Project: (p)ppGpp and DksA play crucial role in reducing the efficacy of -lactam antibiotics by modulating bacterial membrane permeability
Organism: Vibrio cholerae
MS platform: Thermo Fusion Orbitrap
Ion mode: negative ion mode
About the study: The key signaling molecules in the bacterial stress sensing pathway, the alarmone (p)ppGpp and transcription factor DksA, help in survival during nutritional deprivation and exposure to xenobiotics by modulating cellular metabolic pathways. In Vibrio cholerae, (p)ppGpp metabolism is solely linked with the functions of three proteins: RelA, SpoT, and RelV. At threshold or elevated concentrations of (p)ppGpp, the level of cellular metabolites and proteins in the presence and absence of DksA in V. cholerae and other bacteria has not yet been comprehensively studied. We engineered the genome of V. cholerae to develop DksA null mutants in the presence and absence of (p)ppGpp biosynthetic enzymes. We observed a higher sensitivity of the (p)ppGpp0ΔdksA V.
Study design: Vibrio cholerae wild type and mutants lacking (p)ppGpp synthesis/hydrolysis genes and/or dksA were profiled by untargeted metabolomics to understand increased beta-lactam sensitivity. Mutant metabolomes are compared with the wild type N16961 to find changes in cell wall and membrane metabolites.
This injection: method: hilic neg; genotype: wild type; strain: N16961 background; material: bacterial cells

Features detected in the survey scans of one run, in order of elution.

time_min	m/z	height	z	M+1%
2.95	243.0063	6.0e3	-	-
2.95	72.0089	5.7e3	-	-
2.95	225.1861	5.1e3	-	-
2.98	247.1705	4.3e4	1	25
2.98	340.8143	1.2e4	-	-
2.98	282.2521	1.2e4	-	-
2.98	508.6549	1.0e4	-	-
2.98	657.7110	9.3e3	-	-
2.98	209.0667	9.2e3	-	-
2.98	258.0621	8.2e3	-	-
2.98	207.1391	5.7e3	-	-
3.01	228.9079	5.0e4	-	-
3.01	192.9489	3.7e4	-	-
3.01	154.9751	2.5e4	-	-
3.01	175.0248	2.4e4	-	-
3.01	230.9050	1.9e4	-	-
3.01	333.0232	1.4e4	-	-
3.01	212.9339	1.2e4	-	-
3.01	264.8847	1.2e4	-	-
3.01	126.0171	1.2e4	-	-
3.01	378.7703	1.2e4	-	-
3.01	266.8818	1.1e4	-	-
3.01	376.7731	8.2e3	-	-
3.01	220.0828	7.4e3	-	-
3.01	442.8491	7.2e3	-	-
3.04	346.9345	4.7e4	-	-
3.04	310.9579	4.7e4	-	-
3.04	174.9779	4.1e4	-	-
3.04	117.0031	2.8e4	-	-
3.04	252.9524	2.7e4	-	-
3.04	217.9709	2.7e4	-	-
3.04	348.9318	2.0e4	-	-
3.04	384.8904	1.8e4	-	-
3.04	348.9138	1.7e4	-	-
3.04	458.8231	1.6e4	-	-
3.04	176.9749	1.5e4	-	-
3.04	117.0055	1.4e4	-	-
3.04	572.9187	1.3e4	-	-
3.04	460.8203	1.1e4	-	-
3.04	420.8673	1.0e4	-	-
3.04	272.9113	9.9e3	-	-
3.04	330.9608	8.7e3	-	-
3.04	310.9931	8.0e3	-	-
3.04	332.9399	7.9e3	-	-
3.04	155.0461	7.4e3	-	-
3.06	216.9446	2.6e4	-	-
3.06	214.9964	2.4e4	-	-
3.06	428.9845	2.1e4	-	-
3.06	532.9654	1.5e4	-	-
3.06	570.9213	1.4e4	-	-
3.06	579.0388	1.4e4	-	-
3.06	116.6828	1.3e4	-	-
3.06	294.9839	1.3e4	-	-
3.06	466.9403	9.2e3	-	-
3.06	461.0122	6.7e3	-	-
3.06	368.9166	6.4e3	-	-
3.09	179.0560	3.1e4	-	-
3.09	285.0230	3.1e4	-	-
3.09	413.0952	2.9e4	-	-
3.09	459.0330	2.6e4	-	-
3.09	117.0346	2.2e4	-	-
3.09	147.0183	2.0e4	-	-
3.09	322.9789	2.0e4	-	-
3.09	199.0225	1.3e4	-	-
3.09	117.0061	1.0e4	-	-
3.09	534.9628	9.5e3	-	-
3.09	607.0340	8.6e3	-	-
3.09	407.0823	8.6e3	-	-
3.09	550.9254	7.1e3	-	-
3.09	494.9354	6.7e3	-	-
3.09	481.0149	6.0e3	-	-
3.12	332.9922	3.7e4	-	-
3.12	376.9087	3.1e4	-	-
3.12	412.8853	2.4e4	-	-
3.12	496.9887	2.2e4	-	-
3.12	635.0287	1.9e4	-	-
3.12	350.9738	1.9e4	-	-
3.12	166.9960	1.7e4	-	-
3.12	360.9347	1.4e4	-	-
3.12	313.0179	1.4e4	-	-
3.12	414.8828	1.3e4	-	-
3.12	203.1037	1.3e4	-	-
3.12	498.9860	1.0e4	-	-
3.12	461.0301	1.0e4	-	-
3.12	672.9849	1.0e4	-	-
3.12	560.9605	9.4e3	-	-
3.12	368.9458	9.1e3	-	-
3.12	396.9115	7.8e3	-	-
3.12	647.0611	7.7e3	-	-
3.12	568.8680	6.7e3	-	-
3.12	423.0909	6.4e3	-	-
3.12	588.8811	5.8e3	-	-
3.12	361.0180	5.3e3	-	-
3.15	238.9367	2.4e4	-	-
3.15	196.0728	2.0e4	-	-
3.15	304.8378	1.8e4	-	-
3.15	396.1544	1.4e4	-	-
3.15	338.8171	1.3e4	-	-
3.15	286.8666	1.1e4	-	-
3.15	486.8180	1.0e4	-	-
3.15	488.8154	7.9e3	-	-
3.15	182.0571	7.9e3	-	-
3.15	378.9069	6.2e3	-	-
3.15	288.8639	6.0e3	-	-
3.15	103.0285	5.7e3	-	-
3.15	470.8440	5.7e3	-	-
3.18	302.8405	2.3e4	-	-
3.18	279.8580	1.7e4	-	-
3.18	201.9970	1.4e4	-	-
3.18	524.7738	9.8e3	-	-
3.18	222.9627	8.8e3	-	-
3.18	526.7711	8.4e3	-	-
3.18	139.9754	7.7e3	-	-
3.18	269.0810	7.5e3	-	-
3.18	362.7964	6.1e3	-	-
3.18	174.0124	5.8e3	-	-
3.18	716.5238	5.6e3	-	-
3.18	380.7677	4.9e3	-	-
3.21	195.8108	5.2e4	-	-
3.21	277.8610	1.6e4	-	-
3.21	450.8414	8.7e3	-	-
3.21	452.7030	8.0e3	-	-
3.21	312.8694	7.7e3	-	-
3.21	436.7291	5.7e3	-	-
3.21	510.7975	5.3e3	-	-
3.24	128.9594	5.0e4	-	-
3.24	201.8021	7.6e3	-	-
3.24	108.0214	7.5e3	-	-
3.27	554.7661	1.1e4	-	-
3.27	620.8984	6.4e3	-	-
3.30	254.0802	3.3e4	-	-
3.30	256.0773	1.0e4	-	-
3.30	297.2437	1.0e4	-	-
3.30	540.6537	7.0e3	-	-
3.30	318.0289	5.6e3	-	-
3.33	227.9368	3.6e4	-	-
3.33	266.9317	1.9e4	-	-
3.33	160.0614	1.8e4	-	-
3.33	316.8586	1.7e4	-	-
3.33	552.7690	1.1e4	-	-
3.33	250.9577	6.4e3	-	-
3.33	159.1025	5.1e3	-	-
3.36	166.9960	2.0e4	-	-
3.36	283.9219	1.4e4	-	-
3.36	526.9811	1.3e4	-	-
3.36	280.9473	1.2e4	-	-
3.36	562.9577	9.1e3	-	-
3.36	480.8337	9.1e3	-	-
3.36	367.9510	8.4e3	-	-
3.36	103.0399	8.2e3	-	-
3.36	271.8763	7.5e3	-	-
3.36	509.0097	7.5e3	-	-
3.36	748.7786	7.0e3	-	-
3.36	184.9682	7.0e3	-	-
3.36	746.9172	6.8e3	-	-
3.36	536.7948	6.4e3	-	-
3.36	628.6991	5.8e3	-	-
3.36	117.0555	5.3e3	-	-
3.39	332.8328	4.5e4	-	-
3.39	404.9036	4.0e4	1	16
3.39	202.9729	1.7e4	-	-
3.39	111.0086	1.3e4	-	-
3.39	100.9334	7.1e3	-	-
3.39	526.8454	5.9e3	-	-
3.39	266.7962	5.8e3	-	-
3.39	498.9003	4.9e3	-	-
3.42	420.2507	3.6e4	-	-
3.42	240.9289	3.5e4	-	-
3.42	244.9396	2.8e4	-	-
3.42	719.4870	1.8e4	-	-
3.42	388.7940	1.5e4	-	-
3.42	305.8559	1.0e4	-	-
3.42	307.8530	8.7e3	-	-
3.42	484.6927	6.0e3	-	-
3.42	612.7248	5.4e3	-	-
3.42	392.6529	5.2e3	-	-
3.45	258.9001	4.9e4	-	-
3.45	404.7680	2.6e4	-	-
3.45	388.9297	1.8e4	-	-
3.45	131.0348	1.4e4	-	-
3.45	269.8791	1.3e4	-	-
3.45	334.8302	1.3e4	-	-
3.45	623.1945	1.2e4	-	-
3.45	600.9141	8.6e3	-	-
3.45	257.9063	8.4e3	-	-
3.45	357.2146	7.9e3	-	-
3.45	183.9734	7.5e3	-	-
3.45	340.8642	7.3e3	-	-
3.45	538.7924	5.9e3	-	-
3.45	330.9900	5.5e3	-	-
3.48	478.8362	1.5e4	-	-
3.48	564.8013	1.2e4	-	-
3.48	598.9165	1.1e4	-	-
3.48	674.7105	7.3e3	-	-
3.48	229.9919	6.6e3	-	-
3.48	158.1266	6.5e3	-	-
3.48	434.9414	5.5e3	-	-
3.48	123.0279	5.5e3	-	-
3.51	524.9838	2.7e4	-	-
3.51	200.9497	1.9e4	-	-
3.51	408.7627	1.4e4	-	-
3.51	636.8722	9.7e3	-	-
3.51	426.9650	7.2e3	-	-
3.51	331.0727	7.0e3	-	-
3.51	260.8981	7.0e3	-	-
3.51	440.9807	6.1e3	-	-
3.51	353.0332	5.9e3	-	-
3.51	822.7116	5.5e3	-	-
3.54	452.9127	2.2e4	-	-
3.54	562.9396	2.1e4	-	-
3.54	450.9155	2.0e4	-	-
3.54	564.9369	1.1e4	-	-
3.54	546.9657	8.7e3	-	-
3.54	462.8623	8.4e3	-	-
3.54	515.1466	8.3e3	-	-
3.54	304.0476	8.2e3	-	-
3.54	672.8491	7.4e3	-	-
3.54	489.0249	6.5e3	-	-
3.54	722.9729	6.1e3	-	-
3.54	213.1245	6.0e3	-	-
3.54	676.7078	5.9e3	-	-
3.54	440.8803	5.3e3	-	-
3.54	124.0402	5.0e3	-	-
3.57	414.9388	4.2e4	-	-
3.57	245.9659	1.6e4	-	-
3.57	683.0198	1.1e4	-	-
3.57	362.0844	7.1e3	-	-
3.57	638.7339	6.9e3	-	-
3.57	204.9699	5.8e3	-	-
3.60	187.0975	3.2e4	-	-
3.60	376.9829	3.1e4	-	-
3.60	513.1496	2.0e4	-	-
3.60	220.9439	2.0e4	-	-
3.60	489.0070	1.7e4	-	-
3.60	487.0279	1.5e4	-	-
3.60	449.0120	1.4e4	-	-
3.60	349.0768	1.2e4	-	-
3.60	133.0153	1.1e4	-	-
3.60	645.0640	9.5e3	-	-
3.60	540.1686	8.8e3	-	-
3.60	418.9335	8.6e3	-	-
3.60	674.8463	7.5e3	-	-
3.60	548.8274	6.3e3	-	-
3.60	720.9938	6.2e3	-	-
3.60	463.0278	6.1e3	-	-
3.60	178.0370	5.3e3	-	-
3.60	433.0381	5.1e3	-	-
3.63	330.0693	5.2e4	-	-
3.63	416.9361	3.7e4	-	-
3.63	451.0511	3.5e4	1	16
3.63	571.1312	3.0e4	1	20
3.63	490.8687	3.0e4	-	-
3.63	378.9801	2.5e4	-	-
3.63	573.1105	1.9e4	-	-
3.63	609.0875	1.4e4	-	-
3.63	492.8660	1.2e4	-	-
3.63	398.9649	1.2e4	-	-
3.63	242.9260	1.1e4	-	-
3.63	685.0167	1.0e4	-	-
3.63	562.8040	9.6e3	-	-
3.63	400.9620	9.5e3	-	-
3.63	454.9100	9.2e3	-	-
3.63	474.8947	9.2e3	-	-
3.63	434.9965	8.2e3	-	-
3.63	551.1055	8.2e3	-	-
3.63	327.0294	8.0e3	-	-
3.63	647.0611	6.8e3	-	-
3.63	380.9774	6.1e3	-	-
3.63	640.7315	6.0e3	-	-
3.63	261.8926	5.9e3	-	-
3.63	720.9759	5.1e3	-	-
3.66	268.0711	5.2e4	1	11
3.66	535.1545	3.3e4	1	19
3.66	135.0310	2.9e4	-	-
3.66	488.8714	2.4e4	-	-
3.66	325.0323	2.2e4	-	-
3.66	424.9676	1.6e4	-	-
3.66	335.0612	1.3e4	-	-
3.66	438.9833	1.2e4	-	-
3.66	638.8696	1.1e4	-	-
3.66	368.0252	1.1e4	-	-
3.66	647.0431	9.9e3	-	-
3.66	472.8974	8.7e3	-	-
3.66	566.7987	8.6e3	-	-
3.66	622.8955	5.4e3	-	-
3.66	354.8800	5.3e3	-	-
3.69	231.1351	1.5e4	-	-
3.69	415.9424	5.8e3	-	-
3.74	302.0664	8.8e3	-	-
3.74	614.5866	5.9e3	-	-
3.77	406.7653	3.1e4	-	-
3.77	314.8616	2.0e4	-	-
3.77	390.7913	1.4e4	-	-
3.77	147.0450	1.3e4	-	-
3.77	554.6304	1.2e4	-	-
3.77	556.6279	1.1e4	-	-
3.77	464.7238	1.1e4	-	-
3.77	630.5606	8.3e3	-	-
3.77	462.7266	8.0e3	-	-
3.77	628.5632	7.2e3	-	-
3.77	704.4930	7.1e3	-	-
3.77	429.0208	6.7e3	-	-
3.77	392.7886	6.2e3	-	-
3.77	92.0252	6.1e3	-	-
3.77	240.0015	5.7e3	-	-
3.77	284.8953	5.5e3	-	-
3.77	102.0639	5.3e3	-	-
3.77	248.0193	5.3e3	-	-
3.77	307.9363	5.0e3	-	-
3.77	762.4520	5.0e3	-	-
3.80	133.0154	1.7e4	-	-
3.80	482.6953	1.2e4	-	-
3.80	223.9748	1.1e4	-	-
3.80	538.6565	9.6e3	-	-
3.80	466.7212	9.4e3	-	-
3.80	357.8545	9.2e3	-	-
3.80	706.4900	7.3e3	-	-
3.80	688.5190	6.9e3	-	-
3.80	552.6331	6.4e3	-	-
3.80	259.9515	5.3e3	-	-
3.83	171.0298	1.8e4	-	-
3.83	234.0036	7.9e3	-	-
3.83	540.6540	7.5e3	-	-
3.83	612.5893	7.3e3	-	-
3.83	108.0214	7.1e3	-	-
3.83	632.5578	4.9e3	-	-
3.86	480.6979	1.9e4	-	-
3.86	300.8693	1.1e4	-	-
3.86	478.7005	1.1e4	-	-
3.86	466.9768	7.4e3	-	-
3.86	164.8392	7.1e3	-	-
3.86	270.7906	5.8e3	-	-
3.86	136.8630	5.6e3	-	-
3.89	186.0188	2.6e4	-	-
3.89	159.0662	1.4e4	-	-
3.89	335.8813	1.3e4	-	-
3.89	297.9074	1.1e4	-	-
3.89	157.0254	1.1e4	-	-
3.89	188.0158	9.0e3	-	-
3.89	299.9047	7.3e3	-	-
3.89	229.0485	7.1e3	-	-
3.89	336.1586	6.9e3	-	-
3.89	317.9102	6.8e3	-	-
3.89	686.5222	6.6e3	-	-
3.89	558.6253	5.6e3	-	-
3.92	120.9276	2.4e4	-	-
3.92	266.0897	1.7e4	-	-
3.92	333.8842	1.3e4	-	-
3.92	444.2468	1.1e4	-	-
3.92	113.0355	8.2e3	-	-
3.92	141.0920	8.1e3	-	-
3.92	250.9732	7.9e3	-	-
3.92	702.4958	6.8e3	-	-
3.92	690.5162	5.2e3	-	-
3.95	278.8221	9.5e3	-	-
3.95	314.8851	7.1e3	-	-
3.95	286.8537	6.9e3	-	-
3.95	384.8309	6.2e3	-	-
3.95	319.9073	5.9e3	-	-
3.95	433.6486	5.4e3	-	-
3.95	440.7030	5.4e3	-	-
3.98	112.9855	2.5e4	-	-
3.98	200.0565	2.0e4	-	-
3.98	466.8411	1.3e4	-	-
3.98	276.8249	1.1e4	-	-
3.98	542.7712	1.0e4	-	-
3.98	478.5650	1.0e4	-	-
3.98	382.8865	7.6e3	-	-
3.98	145.9496	7.4e3	-	-
3.98	366.7703	6.9e3	-	-
3.98	257.2399	6.0e3	-	-
3.98	470.8357	6.0e3	-	-
3.98	468.2476	5.7e3	-	-
3.98	120.9287	5.3e3	-	-
3.98	118.9267	5.1e3	-	-
3.98	144.0664	4.9e3	-	-
4.01	468.8383	1.6e4	-	-
4.01	394.9056	1.6e4	-	-
4.01	327.0949	1.4e4	-	-
4.01	632.4220	1.4e4	-	-
4.01	616.4480	1.1e4	-	-
4.01	186.8286	1.0e4	-	-
4.01	303.0020	1.0e4	-	-
4.01	93.0456	9.2e3	-	-
4.01	164.8392	9.1e3	-	-
4.01	280.0522	7.4e3	-	-
4.01	348.9254	6.9e3	-	-
4.01	344.9686	5.6e3	-	-
4.01	526.7972	5.4e3	-	-
4.01	226.9964	5.3e3	-	-
4.01	154.0369	5.3e3	-	-
4.01	690.6362	5.0e3	-	-
4.04	119.9468	3.5e4	-	-
4.04	121.9439	1.3e4	-	-
4.04	292.8378	1.0e4	-	-
4.04	544.7685	8.4e3	-	-
4.04	357.7188	8.0e3	-	-
4.04	344.7232	7.2e3	-	-
4.04	363.1200	7.1e3	-	-
4.04	990.1062	7.0e3	-	-
